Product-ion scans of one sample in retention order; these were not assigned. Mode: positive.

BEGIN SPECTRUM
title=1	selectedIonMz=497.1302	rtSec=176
# peak_mz, relative abundance (%)
181.0518, 100
182.0550, 9
199.0621, 11
267.1585, 7
325.0933, 8
343.1063, 17
344.1030, 4
END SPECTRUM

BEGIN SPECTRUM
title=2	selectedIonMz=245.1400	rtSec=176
# peak_mz, relative abundance (%)
123.0823, 28
125.0945, 25
149.1213, 23
149.1407, 22
155.1089, 53
167.1446, 22
171.1035, 24
182.0608, 23
183.1029, 31
185.1199, 41
189.1314, 30
209.1173, 28
209.1529, 26
211.1380, 23
227.1323, 35
228.1520, 24
229.1474, 28
245.1392, 100
END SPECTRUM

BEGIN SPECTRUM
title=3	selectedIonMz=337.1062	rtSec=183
# peak_mz, relative abundance (%)
125.0975, 6
148.0842, 6
153.0970, 6
163.0769, 12
183.1085, 6
207.1011, 6
245.1382, 17
251.1245, 8
265.1669, 7
271.1300, 9
283.1586, 7
290.1780, 6
301.1685, 13
302.1722, 10
318.2090, 9
329.1831, 10
335.1908, 11
337.1070, 100
END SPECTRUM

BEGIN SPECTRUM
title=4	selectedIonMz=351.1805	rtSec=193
# peak_mz, relative abundance (%)
133.1036, 12
147.0484, 13
155.1083, 12
183.1033, 15
184.0807, 17
187.0706, 12
209.1162, 14
247.0852, 12
253.1228, 13
258.0850, 18
267.1094, 12
293.1704, 15
310.0881, 12
315.1703, 15
333.2982, 20
335.1839, 16
349.2035, 37
351.1812, 100
END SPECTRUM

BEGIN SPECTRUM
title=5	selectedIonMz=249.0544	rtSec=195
# peak_mz, relative abundance (%)
105.0366, 13
123.1155, 11
145.0615, 13
145.1022, 11
149.0631, 17
157.0974, 11
160.9934, 12
161.1320, 13
186.1363, 11
191.1098, 11
193.0859, 14
215.1261, 13
230.0730, 14
230.1605, 12
232.1310, 13
233.1145, 11
233.1598, 28
249.0554, 100
END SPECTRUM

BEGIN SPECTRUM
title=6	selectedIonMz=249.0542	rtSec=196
# peak_mz, relative abundance (%)
91.0540, 15
105.0727, 17
117.0900, 14
125.0951, 18
145.0158, 20
155.1129, 15
159.1170, 15
161.0990, 15
165.0948, 18
167.1059, 23
189.0465, 17
191.1075, 15
206.0865, 14
207.1437, 14
215.1445, 19
230.0727, 32
233.1160, 17
249.0556, 100
END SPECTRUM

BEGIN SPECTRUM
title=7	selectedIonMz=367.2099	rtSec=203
# peak_mz, relative abundance (%)
95.0480, 6
135.0823, 8
139.0766, 6
199.1122, 6
207.1100, 7
223.1433, 6
234.1285, 9
235.1396, 7
251.1251, 45
267.1626, 6
293.1389, 7
309.1693, 11
331.1995, 6
349.2018, 10
350.1997, 9
365.1412, 8
365.1958, 32
367.2106, 100
END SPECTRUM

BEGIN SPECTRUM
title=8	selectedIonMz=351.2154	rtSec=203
# peak_mz, relative abundance (%)
135.0829, 8
137.0990, 9
152.0925, 6
157.0973, 7
171.1023, 9
235.0958, 10
239.1446, 6
245.1373, 6
251.1301, 9
251.1848, 8
263.1664, 6
277.1030, 6
297.2067, 7
299.1702, 8
315.1955, 7
333.2065, 15
349.2022, 11
351.2166, 100
END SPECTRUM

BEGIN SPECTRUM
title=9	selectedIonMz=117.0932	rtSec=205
# peak_mz, relative abundance (%)
87.0475, 16
89.0583, 13
90.0610, 25
98.8649, 22
99.0883, 22
117.0921, 100
END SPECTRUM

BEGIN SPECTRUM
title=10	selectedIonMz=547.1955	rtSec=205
# peak_mz, relative abundance (%)
163.0859, 7
191.0679, 5
197.1202, 6
233.0795, 20
234.0824, 8
245.7853, 5
267.1578, 7
272.1390, 6
277.1573, 8
283.0983, 6
295.1601, 7
335.1798, 16
337.1057, 100
337.1902, 8
338.1086, 27
339.1606, 5
491.2657, 8
545.1968, 6
END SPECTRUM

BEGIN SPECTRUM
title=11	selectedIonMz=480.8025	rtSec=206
# peak_mz, relative abundance (%)
89.0610, 94
109.0672, 39
133.0868, 100
155.0986, 35
177.1150, 30
179.1250, 30
199.1260, 44
211.1337, 29
222.1431, 33
231.0659, 26
239.1520, 28
243.1543, 33
274.1847, 37
298.1604, 32
327.1975, 37
353.2166, 33
383.2007, 27
479.2729, 47
END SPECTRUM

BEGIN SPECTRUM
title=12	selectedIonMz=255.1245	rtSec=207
# peak_mz, relative abundance (%)
89.0433, 3
105.0341, 11
117.0407, 3
123.0833, 5
140.1149, 3
141.0947, 3
149.0612, 100
150.0654, 10
153.1265, 3
163.0747, 6
169.0881, 9
179.0719, 4
209.1596, 5
226.1251, 4
231.0600, 4
243.1063, 3
255.1274, 6
END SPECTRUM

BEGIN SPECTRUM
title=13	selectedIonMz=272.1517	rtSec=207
# peak_mz, relative abundance (%)
105.0358, 7
149.0615, 100
150.0662, 8
169.0865, 6
253.1501, 3
255.1253, 18
255.1622, 10
END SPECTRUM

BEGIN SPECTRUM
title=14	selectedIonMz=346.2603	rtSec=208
# peak_mz, relative abundance (%)
109.0667, 24
137.0983, 34
143.1109, 31
155.1080, 34
164.0793, 24
165.0892, 24
189.1263, 32
193.1219, 45
211.1341, 48
211.1694, 29
275.2011, 39
293.2136, 74
311.1866, 44
311.2261, 74
312.2244, 32
328.2505, 25
344.1864, 24
346.2612, 100
END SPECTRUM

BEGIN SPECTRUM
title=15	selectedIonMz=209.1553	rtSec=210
# peak_mz, relative abundance (%)
83.0837, 3
95.0863, 5
99.0456, 5
105.0347, 30
107.0878, 3
121.1043, 5
123.1164, 3
135.0789, 4
149.0610, 100
149.1353, 3
153.0934, 8
165.1294, 28
166.1321, 5
173.1326, 4
177.0639, 4
191.1140, 4
191.1442, 4
209.1554, 69
END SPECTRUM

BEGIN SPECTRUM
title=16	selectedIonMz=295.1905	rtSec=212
# peak_mz, relative abundance (%)
93.0724, 36
95.0888, 41
107.0863, 40
125.0960, 35
135.0829, 54
149.0985, 47
153.0182, 49
167.1080, 38
183.1047, 51
184.1038, 43
195.1010, 75
195.1407, 36
209.1172, 78
235.1296, 42
261.1429, 44
277.1440, 45
277.1821, 75
295.1914, 100
END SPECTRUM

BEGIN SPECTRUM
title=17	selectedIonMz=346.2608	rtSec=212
# peak_mz, relative abundance (%)
95.0878, 7
113.0980, 9
137.0973, 7
155.1096, 13
160.1370, 8
171.1031, 5
173.1189, 13
189.1319, 5
193.0872, 7
193.1250, 5
196.1332, 6
211.1332, 13
214.1465, 6
232.1563, 7
293.2132, 11
311.1904, 7
311.2250, 8
346.2615, 100
END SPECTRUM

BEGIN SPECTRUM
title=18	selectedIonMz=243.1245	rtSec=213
# peak_mz, relative abundance (%)
105.0383, 45
123.0810, 62
127.0761, 96
133.1011, 42
151.1138, 61
155.1125, 70
161.0964, 100
164.1183, 52
165.1290, 64
179.1091, 48
189.0931, 64
197.1215, 62
198.1208, 63
207.1029, 90
209.1577, 57
210.1072, 52
225.1163, 85
243.1270, 64
END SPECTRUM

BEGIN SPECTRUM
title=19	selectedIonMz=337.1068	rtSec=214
# peak_mz, relative abundance (%)
93.0702, 4
113.0325, 5
115.1175, 5
128.1373, 5
149.0971, 7
153.0896, 4
165.0899, 12
167.1119, 4
221.0719, 4
251.1245, 5
261.1854, 5
268.0033, 4
285.1993, 4
290.0946, 6
319.1528, 8
319.1890, 5
335.1820, 17
337.1052, 100
END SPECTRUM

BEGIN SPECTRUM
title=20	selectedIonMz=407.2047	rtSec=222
# peak_mz, relative abundance (%)
99.0440, 11
149.0954, 11
181.0480, 10
227.1301, 12
233.0808, 14
237.1615, 10
245.1410, 9
251.1285, 18
252.1282, 13
309.1693, 12
331.1931, 10
347.2278, 10
373.1823, 10
373.2082, 17
387.2283, 9
388.2265, 11
405.2269, 11
407.2060, 100
END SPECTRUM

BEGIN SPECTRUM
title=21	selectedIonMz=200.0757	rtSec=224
# peak_mz, relative abundance (%)
85.0307, 4
91.0554, 67
92.0585, 7
106.0429, 14
119.0607, 13
124.0535, 8
137.1328, 3
155.0177, 100
155.1326, 3
156.0221, 6
157.0325, 3
181.1222, 6
200.0750, 84
END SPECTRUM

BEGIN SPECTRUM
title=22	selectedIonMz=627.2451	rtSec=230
# peak_mz, relative abundance (%)
83.0512, 15
123.0837, 16
131.0837, 20
149.0627, 17
177.0556, 32
181.0541, 29
191.0765, 16
201.1286, 17
209.0818, 100
267.1080, 17
271.2057, 13
365.2363, 16
385.1216, 13
592.2031, 13
607.4313, 14
624.3256, 18
625.3016, 22
625.3628, 24
END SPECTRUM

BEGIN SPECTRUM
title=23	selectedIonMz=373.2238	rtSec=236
# peak_mz, relative abundance (%)
119.0863, 27
123.0833, 27
137.0604, 29
155.1084, 34
163.1130, 28
171.1024, 31
179.1082, 27
187.1044, 32
193.0558, 26
255.1065, 27
295.1913, 64
337.2341, 27
339.1836, 24
355.2103, 47
355.2372, 27
369.1297, 30
371.1768, 27
373.2241, 100
END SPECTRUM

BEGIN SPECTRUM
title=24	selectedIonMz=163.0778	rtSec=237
# peak_mz, relative abundance (%)
79.9576, 2
91.9823, 2
99.8816, 2
103.1199, 4
105.0351, 48
106.0401, 3
118.0776, 3
123.0826, 1
127.0977, 2
130.0165, 3
131.0453, 2
137.0147, 4
139.0067, 2
139.0512, 4
140.9871, 4
141.0296, 3
163.0776, 100
END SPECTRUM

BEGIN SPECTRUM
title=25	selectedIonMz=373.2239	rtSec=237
# peak_mz, relative abundance (%)
119.0907, 14
125.0963, 34
135.0833, 20
149.0612, 39
151.0736, 15
171.1038, 16
177.1266, 25
189.1103, 14
197.0805, 16
235.1395, 15
299.1903, 14
315.1186, 14
319.1826, 25
355.1799, 18
355.2158, 20
356.2182, 20
357.2053, 20
373.2229, 100
END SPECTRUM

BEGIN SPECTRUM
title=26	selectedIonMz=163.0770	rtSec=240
# peak_mz, relative abundance (%)
91.0551, 3
105.0351, 73
106.0385, 6
163.0776, 100
END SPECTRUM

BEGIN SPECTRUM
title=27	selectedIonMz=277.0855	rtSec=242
# peak_mz, relative abundance (%)
105.0697, 43
117.0697, 27
118.0796, 31
119.0848, 37
133.0851, 28
133.1057, 34
139.1143, 36
151.0476, 29
157.0851, 29
161.0955, 29
172.1076, 33
203.0814, 29
221.1990, 45
229.0760, 28
233.1327, 52
247.1491, 29
275.1082, 33
277.0877, 100
END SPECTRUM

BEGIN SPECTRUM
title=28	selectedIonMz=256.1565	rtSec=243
# peak_mz, relative abundance (%)
105.0349, 23
117.0918, 4
163.0777, 100
164.0814, 10
239.1309, 19
240.1357, 4
END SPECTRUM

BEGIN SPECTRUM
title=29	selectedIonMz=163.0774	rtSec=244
# peak_mz, relative abundance (%)
105.0351, 78
106.0371, 5
131.0495, 2
163.0780, 100
END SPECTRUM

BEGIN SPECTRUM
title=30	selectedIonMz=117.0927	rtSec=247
# peak_mz, relative abundance (%)
99.0823, 100
END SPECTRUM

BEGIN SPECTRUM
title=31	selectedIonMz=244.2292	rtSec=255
# peak_mz, relative abundance (%)
97.0666, 15
97.1038, 10
103.0794, 9
104.0747, 9
105.0423, 9
133.1011, 11
139.0768, 9
143.0641, 9
155.1065, 19
167.1395, 12
197.1621, 10
207.1404, 14
224.0970, 10
225.0771, 9
225.1623, 9
231.1265, 10
235.0597, 10
244.2293, 100
END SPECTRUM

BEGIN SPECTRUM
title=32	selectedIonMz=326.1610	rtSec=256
# peak_mz, relative abundance (%)
99.0455, 42
105.0328, 27
105.0715, 23
121.1031, 31
123.0835, 22
124.8329, 21
125.0979, 26
139.0761, 31
143.0725, 27
149.0607, 100
159.0819, 23
163.0749, 28
163.1121, 23
209.1269, 28
211.1039, 26
291.1975, 53
293.2105, 25
307.1945, 36
END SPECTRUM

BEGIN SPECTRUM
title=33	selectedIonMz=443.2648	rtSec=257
# peak_mz, relative abundance (%)
91.0559, 46
93.0699, 43
143.1138, 53
155.1093, 72
181.0900, 46
213.1120, 64
220.1463, 45
227.1289, 75
229.0728, 53
231.1383, 49
233.0801, 100
277.1858, 42
391.2474, 51
409.2266, 66
409.2585, 59
425.2188, 98
441.2077, 63
443.2593, 70
END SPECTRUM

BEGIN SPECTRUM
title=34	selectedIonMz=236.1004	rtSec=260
# peak_mz, relative abundance (%)
87.0474, 32
91.0578, 34
92.8592, 35
101.0569, 52
106.0674, 34
135.1143, 47
159.1145, 33
161.1318, 41
163.0786, 35
171.0659, 33
176.1021, 31
177.0583, 38
181.0991, 31
203.1152, 32
208.1004, 39
219.1724, 31
227.0601, 40
236.1029, 100
END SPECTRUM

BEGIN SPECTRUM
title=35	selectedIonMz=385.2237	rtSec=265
# peak_mz, relative abundance (%)
95.0867, 57
111.0796, 39
125.1002, 33
155.1050, 23
189.1187, 39
191.1073, 35
195.1040, 23
209.1529, 28
211.1349, 49
227.0541, 35
227.1269, 99
275.1949, 24
337.1089, 23
351.2278, 24
367.2152, 36
367.2540, 49
369.2606, 24
385.2219, 100
END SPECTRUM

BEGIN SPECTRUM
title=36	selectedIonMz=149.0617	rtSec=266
# peak_mz, relative abundance (%)
93.0778, 4
105.0356, 19
105.9160, 1
106.0408, 5
147.0819, 6
149.0608, 100
END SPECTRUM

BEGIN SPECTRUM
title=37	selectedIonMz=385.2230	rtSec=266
# peak_mz, relative abundance (%)
99.0458, 27
123.1167, 19
163.0274, 21
167.1095, 22
169.1216, 33
181.1232, 25
183.1024, 27
189.1115, 29
227.1319, 31
227.1634, 26
285.1689, 25
349.2008, 35
367.2173, 30
367.2498, 28
368.2495, 29
383.2430, 21
383.2681, 26
385.2243, 100
END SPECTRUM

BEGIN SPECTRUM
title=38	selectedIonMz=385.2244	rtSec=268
# peak_mz, relative abundance (%)
99.0440, 52
113.0637, 57
123.0802, 39
125.0979, 100
140.1095, 46
143.1056, 47
151.1102, 46
170.0510, 38
181.1196, 44
182.0930, 40
223.1367, 41
251.1969, 63
283.1384, 36
347.2525, 45
353.2591, 48
367.2549, 50
383.2103, 44
385.2247, 70
END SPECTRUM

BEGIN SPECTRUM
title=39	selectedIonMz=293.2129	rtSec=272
# peak_mz, relative abundance (%)
97.9578, 38
135.0485, 39
135.0849, 38
135.1178, 38
141.0531, 42
141.0932, 41
149.0643, 37
165.1718, 37
171.1110, 39
179.1439, 47
193.0860, 38
193.1593, 53
206.0869, 37
235.1392, 45
245.1938, 41
259.2122, 64
291.2013, 44
293.2135, 100
END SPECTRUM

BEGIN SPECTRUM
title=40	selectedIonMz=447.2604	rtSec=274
# peak_mz, relative abundance (%)
125.0983, 46
133.0670, 62
149.0609, 43
163.0762, 42
171.0996, 31
185.1203, 61
193.0880, 33
193.1245, 35
227.1285, 54
239.1263, 40
241.1435, 53
245.1405, 70
259.1543, 73
411.2480, 57
427.2302, 33
428.2420, 37
429.2503, 100
445.2251, 39
END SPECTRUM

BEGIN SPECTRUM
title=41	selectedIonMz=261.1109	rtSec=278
# peak_mz, relative abundance (%)
93.0670, 6
108.0790, 6
109.0670, 8
146.0276, 7
168.7932, 6
169.1239, 8
175.0694, 7
177.0899, 6
185.9759, 6
189.1666, 6
203.1433, 6
207.1493, 6
209.1568, 6
216.1719, 8
227.1600, 12
243.1261, 8
245.1557, 6
261.1125, 100
END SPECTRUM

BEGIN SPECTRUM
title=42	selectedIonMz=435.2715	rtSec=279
# peak_mz, relative abundance (%)
171.1004, 4
217.1426, 4
227.1290, 11
229.1439, 10
245.0781, 16
245.1412, 12
262.1449, 5
335.1860, 4
399.2355, 16
400.2453, 9
401.2614, 5
415.2316, 9
417.2193, 4
417.2651, 6
420.2763, 5
433.2265, 13
433.2546, 17
435.2722, 100
END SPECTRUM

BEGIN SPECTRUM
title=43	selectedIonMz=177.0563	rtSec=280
# peak_mz, relative abundance (%)
119.0167, 6
119.0527, 5
121.0435, 6
122.0304, 5
130.0775, 5
132.0802, 3
138.0635, 4
141.1001, 6
142.9456, 6
149.0254, 100
149.0655, 7
150.0279, 15
159.0970, 4
166.0747, 5
167.0367, 4
168.0350, 3
177.0580, 13
END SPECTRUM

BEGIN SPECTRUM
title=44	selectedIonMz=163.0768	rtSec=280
# peak_mz, relative abundance (%)
104.9384, 10
105.0333, 67
105.0565, 23
106.0429, 16
135.0946, 15
138.1289, 14
144.0767, 18
145.0303, 12
145.1285, 17
160.0890, 21
163.0758, 100
END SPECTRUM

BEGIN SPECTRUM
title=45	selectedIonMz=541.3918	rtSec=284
# peak_mz, relative abundance (%)
107.0880, 63
117.0905, 100
121.1039, 54
149.0946, 39
153.0933, 43
175.1318, 54
227.1225, 41
233.1731, 54
277.1794, 37
293.2157, 33
337.1030, 37
366.2284, 33
391.2470, 36
505.3486, 55
523.3277, 39
538.3228, 41
539.2261, 34
539.3370, 55
END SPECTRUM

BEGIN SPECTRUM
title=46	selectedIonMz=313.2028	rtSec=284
# peak_mz, relative abundance (%)
83.0893, 6
93.0682, 6
95.0886, 5
105.0339, 11
113.0975, 6
121.1019, 5
125.0984, 9
137.0959, 7
149.0614, 100
150.0634, 4
153.0929, 8
155.1055, 4
171.1061, 6
187.0961, 6
189.1145, 10
277.2167, 4
279.1946, 6
294.2133, 4
END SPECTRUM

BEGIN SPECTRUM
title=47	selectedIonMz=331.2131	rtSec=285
# peak_mz, relative abundance (%)
97.1014, 11
105.0346, 9
106.0370, 5
125.0975, 14
143.1081, 4
149.0616, 100
150.0650, 12
171.1032, 17
172.1079, 4
173.1169, 4
189.1137, 34
277.2185, 6
279.1968, 4
293.2141, 7
295.2289, 9
313.2030, 23
314.2083, 8
315.1673, 4
END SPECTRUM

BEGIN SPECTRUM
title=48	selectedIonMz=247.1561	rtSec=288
# peak_mz, relative abundance (%)
79.0923, 6
88.9982, 7
89.0243, 100
107.0346, 6
117.0201, 21
131.0882, 6
135.0806, 6
145.0878, 63
145.1188, 7
172.9796, 6
173.0816, 31
191.0980, 22
192.0953, 6
201.1526, 9
202.1503, 6
220.0768, 8
235.1113, 6
247.1537, 8
END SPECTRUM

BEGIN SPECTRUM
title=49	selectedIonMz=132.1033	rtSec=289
# peak_mz, relative abundance (%)
80.0142, 6
80.9559, 13
86.0990, 37
87.0975, 12
89.0376, 15
103.0550, 17
113.9621, 12
114.0640, 8
132.1031, 100
END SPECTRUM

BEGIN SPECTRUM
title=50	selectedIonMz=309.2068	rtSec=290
# peak_mz, relative abundance (%)
88.8800, 36
93.0700, 59
111.0796, 34
123.0838, 37
141.0896, 53
175.1107, 39
185.1339, 42
194.1311, 34
243.1121, 34
245.1902, 34
258.1597, 35
275.1996, 49
289.1833, 59
290.1832, 40
291.1966, 79
292.1966, 51
293.2108, 83
309.2087, 100
END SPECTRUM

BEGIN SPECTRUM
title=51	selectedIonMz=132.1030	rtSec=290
# peak_mz, relative abundance (%)
86.0968, 95
87.1011, 19
113.0641, 19
118.8410, 19
132.1051, 100
END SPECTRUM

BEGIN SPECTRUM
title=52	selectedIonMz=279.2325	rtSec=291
# peak_mz, relative abundance (%)
81.0716, 23
93.0723, 33
95.0853, 24
109.0359, 21
114.1000, 25
119.0859, 40
123.1146, 41
134.1096, 24
152.0630, 22
155.0905, 22
173.0841, 22
174.1475, 22
177.1356, 22
183.1048, 23
192.1393, 22
216.1018, 23
229.1208, 29
279.2354, 100
END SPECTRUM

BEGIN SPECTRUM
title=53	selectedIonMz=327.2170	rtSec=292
# peak_mz, relative abundance (%)
93.0686, 41
95.0859, 63
97.0664, 36
99.0446, 53
111.0809, 49
123.1192, 60
125.0996, 36
193.1254, 37
211.1337, 45
263.1985, 39
290.1846, 41
291.1966, 58
293.2116, 70
307.1890, 54
309.2129, 58
311.1891, 42
311.2248, 100
327.2180, 51
END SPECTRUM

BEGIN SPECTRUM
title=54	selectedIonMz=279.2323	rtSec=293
# peak_mz, relative abundance (%)
91.0570, 25
93.0714, 32
95.0872, 24
105.0711, 31
123.1173, 28
135.1154, 20
154.0945, 23
155.0881, 24
159.1152, 27
164.0746, 21
209.1527, 20
216.1807, 24
218.1061, 31
233.1312, 42
234.1337, 28
235.0602, 22
270.1320, 23
279.2330, 100
END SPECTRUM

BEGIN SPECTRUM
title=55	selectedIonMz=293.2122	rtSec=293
# peak_mz, relative abundance (%)
107.0509, 27
125.0995, 30
137.0980, 20
147.1155, 35
149.0976, 28
150.1010, 28
151.1109, 30
161.1342, 36
163.1158, 33
171.1060, 21
177.1647, 46
245.1921, 32
250.7713, 23
257.1814, 22
275.2021, 100
276.2075, 38
277.2169, 34
293.2135, 68
END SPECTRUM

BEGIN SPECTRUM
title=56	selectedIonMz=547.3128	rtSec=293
# peak_mz, relative abundance (%)
97.1032, 16
125.0984, 29
189.1148, 30
215.1280, 16
227.1293, 20
233.0774, 23
245.1432, 16
272.2617, 20
337.1051, 100
338.1079, 19
369.2237, 16
373.2235, 29
387.1982, 15
387.2388, 20
511.2938, 18
515.3190, 19
544.3243, 15
545.3400, 37
END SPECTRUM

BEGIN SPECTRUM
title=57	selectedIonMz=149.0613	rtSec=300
# peak_mz, relative abundance (%)
105.0345, 32
105.0594, 2
106.0367, 4
130.9722, 3
149.0616, 100
END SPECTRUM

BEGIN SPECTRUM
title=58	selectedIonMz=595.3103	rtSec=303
# peak_mz, relative abundance (%)
99.0836, 18
111.0814, 21
123.1177, 19
157.0967, 19
163.0821, 17
167.1073, 19
175.1520, 23
217.0999, 18
227.1273, 18
245.1366, 18
369.2279, 21
407.2126, 25
409.2185, 17
559.2623, 17
561.3373, 22
592.3511, 19
593.3342, 61
595.3157, 100
END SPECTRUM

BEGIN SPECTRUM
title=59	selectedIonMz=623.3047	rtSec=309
# peak_mz, relative abundance (%)
133.1034, 6
161.1001, 7
167.1061, 7
183.0989, 6
209.0777, 17
233.1176, 6
337.1067, 8
381.2733, 8
413.2266, 6
435.2076, 13
437.2119, 13
587.3630, 5
605.3740, 7
620.3109, 6
621.3207, 7
621.3688, 9
621.4150, 19
623.3057, 100
END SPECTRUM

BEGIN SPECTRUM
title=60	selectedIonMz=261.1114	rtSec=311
# peak_mz, relative abundance (%)
85.9308, 11
95.0888, 10
126.0284, 10
133.0116, 9
135.1222, 12
143.1023, 10
173.0293, 10
183.1044, 9
185.0744, 11
199.0617, 11
207.0865, 10
207.1384, 12
227.1673, 9
241.2654, 10
245.1342, 10
245.1715, 19
248.1248, 9
261.1113, 100
END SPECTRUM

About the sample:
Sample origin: Homo sapiens
Instrument: maXis
Preparation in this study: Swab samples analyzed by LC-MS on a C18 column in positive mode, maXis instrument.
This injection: method: C18 column, positive mode, maXis; material: skin swab, eye
Data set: Surferbiome London
